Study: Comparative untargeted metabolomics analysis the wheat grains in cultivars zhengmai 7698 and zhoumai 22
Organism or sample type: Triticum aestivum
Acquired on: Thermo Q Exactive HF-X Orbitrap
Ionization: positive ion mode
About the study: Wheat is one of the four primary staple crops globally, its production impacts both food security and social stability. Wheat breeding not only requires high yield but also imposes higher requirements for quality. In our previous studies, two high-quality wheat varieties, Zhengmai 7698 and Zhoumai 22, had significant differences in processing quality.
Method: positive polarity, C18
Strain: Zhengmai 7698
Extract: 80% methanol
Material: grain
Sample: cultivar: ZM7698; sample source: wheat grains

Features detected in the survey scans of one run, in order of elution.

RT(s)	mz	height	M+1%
347	941.169	3.6e6	-
347	1280.890	3.6e6	167
348	321.131	9.8e6	19
348	273.167	6.1e6	-
348	703.351	4.0e6	-
349	330.131	9.3e6	-
349	279.157	5.6e6	-
349	705.367	5.2e6	34
349	399.163	8.0e6	20
349	283.092	7.8e6	-
349	137.096	5.0e6	-
349	177.128	4.6e6	-
349	285.108	4.3e6	-
349	533.257	3.9e6	-
350	195.138	5.8e6	-
350	414.337	5.4e6	24
350	391.209	4.7e6	-
350	437.215	4.1e6	-
350	368.213	3.7e6	-
351	223.131	2.3e7	12
351	222.147	2.0e7	13
351	267.120	1.5e7	14
351	233.076	8.0e6	-
351	217.144	7.3e6	-
351	308.222	6.1e6	17
351	265.070	5.2e6	-
351	201.089	4.9e6	-
351	259.086	4.6e6	-
351	243.088	4.5e6	-
351	161.096	4.4e6	-
351	342.116	2.1e7	16
351	885.242	6.9e6	43
351	191.104	6.4e6	-
351	320.134	5.6e6	-
352	695.231	4.0e6	37
353	417.283	2.6e7	21
353	367.209	1.8e7	-
353	195.099	1.3e7	-
353	235.131	1.2e7	13
353	193.120	7.9e6	-
353	175.097	5.1e6	-
353	303.157	4.2e6	-
353	143.070	3.8e6	-
353	217.081	3.6e6	-
353	109.101	1.5e7	12
353	179.107	3.8e6	-
354	291.157	6.8e6	-
354	397.183	5.0e6	-
354	263.173	4.9e6	-
354	293.136	4.6e6	-
354	291.120	4.5e6	-
354	287.125	3.9e6	-
354	197.115	9.7e6	-
354	267.157	7.4e6	-
354	251.162	3.7e6	-
355	215.125	9.7e6	-
355	471.163	9.6e6	26
355	417.154	9.2e6	24
355	345.131	4.8e6	-
355	199.094	3.7e6	-
356	195.066	5.7e6	-
356	549.194	3.7e6	-
356	631.330	2.6e7	32
356	301.105	2.2e7	16
356	195.087	1.4e7	-
356	254.173	1.0e7	18
356	189.037	9.5e6	-
356	163.061	9.4e6	-
356	287.237	3.9e6	-
357	305.248	1.6e7	24
357	323.258	1.4e7	22
357	125.096	8.1e6	-
357	223.094	7.9e6	-
357	371.047	5.6e6	-
357	181.071	4.4e6	-
357	417.270	3.6e6	-
357	443.262	1.7e7	25
357	629.314	1.6e7	32
357	325.274	6.7e6	20
358	775.372	1.5e7	41
358	365.194	1.1e7	-
358	441.246	1.0e7	25
358	185.057	9.1e6	-
358	163.076	8.4e6	-
358	145.065	3.9e6	-
359	773.357	1.4e7	42
359	467.300	4.5e6	29
359	565.296	3.4e6	-
359	237.110	8.3e6	-
359	224.162	5.1e6	-
359	331.209	5.1e6	-
360	689.372	1.0e7	34
360	203.053	7.0e6	-
360	303.232	5.3e6	25
360	541.298	1.8e7	27
360	321.167	5.0e6	-
360	456.347	4.8e6	31
360	461.178	3.8e6	-
360	295.188	3.5e6	-
361	687.356	9.4e6	-
361	305.172	8.8e6	17
361	265.180	4.0e6	-
361	197.058	3.4e6	-
362	221.115	6.1e6	-
362	136.022	5.5e6	-
362	347.231	3.6e6	-
362	273.146	3.4e6	-
362	191.104	1.1e7	12
362	369.225	9.6e6	20
362	241.030	3.9e6	-
362	327.214	3.8e6	-
362	183.136	3.7e6	-
362	415.245	3.6e6	-
362	637.317	3.5e6	-
362	477.210	3.5e6	-
363	225.110	7.1e6	-
363	277.141	5.6e6	-
363	627.299	4.6e6	-
363	365.230	4.2e6	-
363	557.329	3.7e6	-
363	688.360	3.4e6	-
363	613.319	1.5e7	33
364	331.115	2.2e7	17
364	331.082	4.0e6	-
364	341.100	4.0e6	-
365	325.105	1.5e7	19
365	281.172	1.1e7	16
365	369.131	6.2e6	-
365	337.237	5.8e6	23
365	207.136	4.5e6	-
365	393.189	4.3e6	-
365	293.172	4.3e6	-
365	421.220	6.9e6	-
365	291.268	6.2e6	22
366	347.147	2.3e7	20
366	389.157	3.7e6	-
366	315.120	1.0e7	16
366	352.246	8.7e6	20
366	757.362	8.7e6	40
366	442.368	6.9e6	32
366	267.121	4.2e6	-
366	252.157	3.5e6	-
367	349.198	2.6e7	20
367	393.225	1.1e7	22
367	195.099	1.1e7	-
367	139.112	7.1e6	-
367	231.063	5.2e6	-
367	351.178	3.9e6	-
367	377.230	2.0e7	22
367	358.228	1.2e7	23
367	381.311	9.3e6	23
367	275.162	9.3e6	-
367	403.293	6.3e6	26
367	319.227	5.6e6	21
367	429.283	4.8e6	-
367	391.245	4.4e6	-
367	523.288	4.0e6	31
367	217.081	4.0e6	-
368	236.072	1.9e7	11
368	214.090	5.8e6	-
368	214.180	3.9e6	-
368	201.052	3.6e6	-
369	339.120	1.6e7	19
369	237.110	7.7e6	-
369	247.094	4.0e6	-
369	419.239	4.3e6	-
369	419.204	3.8e6	-
370	423.235	9.1e6	25
370	280.058	4.1e6	-
370	201.089	3.7e6	-
370	399.107	3.5e6	-
370	181.122	2.3e7	12
370	246.243	1.4e7	13
370	151.075	6.2e6	-
370	290.269	4.1e6	-
371	671.361	6.0e6	32
371	238.178	5.9e6	-
371	389.251	5.3e6	20
371	329.136	5.1e6	-
371	759.377	3.9e6	34
372	235.131	1.2e7	15
372	391.173	4.0e6	-
372	257.112	3.9e6	-
372	427.267	2.4e7	24
372	372.243	1.1e7	27
372	195.138	3.9e6	-
372	361.162	3.6e6	-
373	405.225	1.3e7	23
373	277.178	5.1e6	-
373	423.319	4.7e6	29
373	193.120	4.3e6	-
373	847.393	3.7e6	47
373	209.151	3.5e6	-
373	209.115	1.6e7	11
373	177.088	1.2e7	-
373	403.209	7.6e6	24
373	155.107	5.1e6	-
373	341.033	4.3e6	-
374	369.225	6.4e6	-
374	373.197	5.4e6	-
374	526.222	4.9e6	30
374	348.214	3.6e6	-
374	254.173	3.6e6	-
374	248.162	3.6e6	-
374	455.225	3.4e6	-
375	239.125	1.1e7	12
375	558.248	5.6e6	31
375	341.102	5.6e6	-
375	339.253	5.4e6	-
375	270.146	1.3e7	20
375	437.216	5.3e6	-
375	539.282	4.5e6	29
376	183.136	1.6e7	-
376	439.231	5.1e6	23
376	117.091	4.5e6	-
376	227.116	4.1e6	-
376	425.251	2.5e7	24
376	325.274	2.1e7	22
376	347.183	1.6e7	21
376	307.263	1.1e7	-
376	289.253	1.1e7	20
376	301.141	9.5e6	18
376	445.247	7.4e6	25
376	761.393	3.7e6	36
376	263.162	3.7e6	-
376	451.265	3.4e6	-
377	255.157	4.6e6	-
377	469.316	4.3e6	33
378	323.258	2.0e7	20
378	401.194	5.7e6	-
378	279.232	5.5e6	-
378	341.269	5.3e6	25
378	549.302	5.2e6	26
378	305.247	1.7e7	23
378	397.235	5.0e6	-
378	371.210	4.4e6	-
379	266.173	2.2e7	13
379	144.138	1.9e7	10
379	163.039	9.5e6	-
379	305.172	8.8e6	18
379	547.286	7.7e6	34
379	467.300	5.8e6	-
379	166.120	4.4e6	-
379	226.180	3.7e6	-
379	149.023	1.1e7	-
379	181.050	5.9e6	-
379	233.151	4.6e6	-
379	485.310	4.4e6	31
379	413.287	3.6e6	-
380	409.220	8.1e6	22
380	385.293	6.7e6	29
380	411.271	6.4e6	24
380	211.130	5.9e6	-
380	377.279	5.8e6	23
380	439.314	4.2e6	-
380	297.186	4.1e6	-
380	387.214	3.5e6	-
381	267.097	2.6e7	14
381	250.178	2.4e7	13
381	221.115	2.2e7	12
381	251.125	1.6e7	16
381	293.106	1.0e7	17
381	345.167	8.2e6	18
381	181.122	8.2e6	-
381	423.319	5.8e6	26
381	325.132	5.5e6	-
381	341.136	4.5e6	-
381	401.277	1.9e7	23
381	417.273	1.1e7	28
381	228.196	8.4e6	-
381	375.212	7.2e6	29
381	307.085	7.0e6	-
381	401.337	5.0e6	-
382	395.290	8.7e6	26
382	179.104	4.4e6	-
382	121.065	1.5e7	-
382	361.285	1.5e7	20
382	447.292	5.3e6	-
383	329.172	2.3e7	20
383	291.195	1.9e7	22
383	408.285	1.9e7	29
383	279.093	1.5e7	17
383	301.075	1.4e7	23
383	466.229	5.8e6	43
383	273.185	4.3e6	-
383	687.248	3.9e6	50
383	428.137	3.7e6	-
383	414.215	1.7e7	21
383	493.114	9.5e6	30
383	369.169	7.6e6	24
383	289.179	6.8e6	-
383	223.620	6.3e6	-
383	460.211	5.7e6	30
383	403.244	5.2e6	-
384	267.123	2.5e7	17
384	406.154	2.0e7	60
384	229.080	1.2e7	29
384	455.155	1.1e7	39
384	213.146	9.5e6	-
384	611.303	6.5e6	29
384	213.067	5.8e6	33
384	489.227	5.4e6	-
384	487.105	5.3e6	-
384	281.102	5.1e6	-
384	599.239	4.5e6	-
384	109.065	4.5e6	-
384	222.073	4.1e6	-
384	245.093	3.9e6	-
384	313.177	3.5e6	-
385	477.149	1.5e7	28
385	790.379	1.4e7	52
385	811.308	1.1e7	52
385	451.230	1.0e7	21
385	221.579	4.8e6	-
385	369.194	4.1e6	-
385	261.160	3.5e6	-
385	103.054	3.5e6	-
385	394.139	3.4e6	-
385	102.288	3.3e6	-
385	105.070	2.6e7	-
385	363.250	2.2e7	22
385	275.089	1.0e7	-
385	238.086	9.9e6	28
385	432.238	9.3e6	21
385	195.102	7.0e6	-
385	119.049	5.0e6	-
386	291.268	4.9e6	-
386	367.282	1.9e7	22
386	311.219	1.7e7	16
386	410.138	3.7e6	-
387	613.319	1.9e7	31
387	365.266	1.7e7	20
387	511.324	4.7e6	35
387	321.242	1.1e7	23
388	361.235	2.4e7	21
388	263.125	1.9e7	15
388	509.308	1.2e7	30
389	180.136	1.9e7	10
389	232.131	1.1e7	15
389	253.141	3.8e6	-
389	458.363	1.2e7	33
389	242.211	1.1e7	15
389	398.258	7.1e6	-
389	210.149	4.9e6	-
389	401.228	4.1e6	-
389	650.366	3.4e6	58
390	531.257	8.5e6	35
390	615.334	5.6e6	35
390	446.363	3.6e6	-
390	395.290	9.0e6	25
390	265.053	6.4e6	-
390	417.274	4.0e6	-
391	223.064	1.5e7	-
391	348.990	7.9e6	-
391	350.987	7.6e6	-
391	241.141	4.6e6	-
392	221.151	2.0e7	12
392	179.107	1.9e7	13
392	269.078	1.6e7	16
392	264.055	8.3e6	-
392	213.146	8.3e6	-
392	337.209	5.8e6	-
392	237.079	5.7e6	-
392	407.240	1.0e7	25
392	247.130	9.7e6	14
392	239.162	9.2e6	12
392	412.357	4.0e6	35
393	361.285	1.6e7	22
393	335.183	1.3e7	21
393	225.148	4.5e6	-
393	424.357	4.0e6	29
394	205.120	9.7e6	11
394	261.146	8.7e6	15
394	183.138	5.9e6	-
394	223.167	5.3e6	-
394	239.125	3.9e6	-
394	649.501	3.6e6	42
395	440.352	9.5e6	33
395	438.197	6.2e6	-
395	278.071	3.6e6	-
395	505.334	3.4e6	-
395	334.235	2.0e7	22
395	133.035	1.5e7	-
395	403.293	1.3e7	25
395	381.311	1.1e7	22
395	529.334	4.5e6	31
395	363.301	3.9e6	-
396	309.204	8.3e6	23
396	253.177	6.6e6	-
396	415.052	4.3e6	32
396	235.132	4.1e6	-
396	227.116	3.8e6	-
396	257.115	1.4e7	15
396	311.185	1.0e7	20
396	355.150	6.6e6	19
396	209.118	4.3e6	-
397	337.235	2.3e7	22
397	158.154	1.9e7	9
397	406.352	1.4e7	23
397	279.232	3.7e6	-
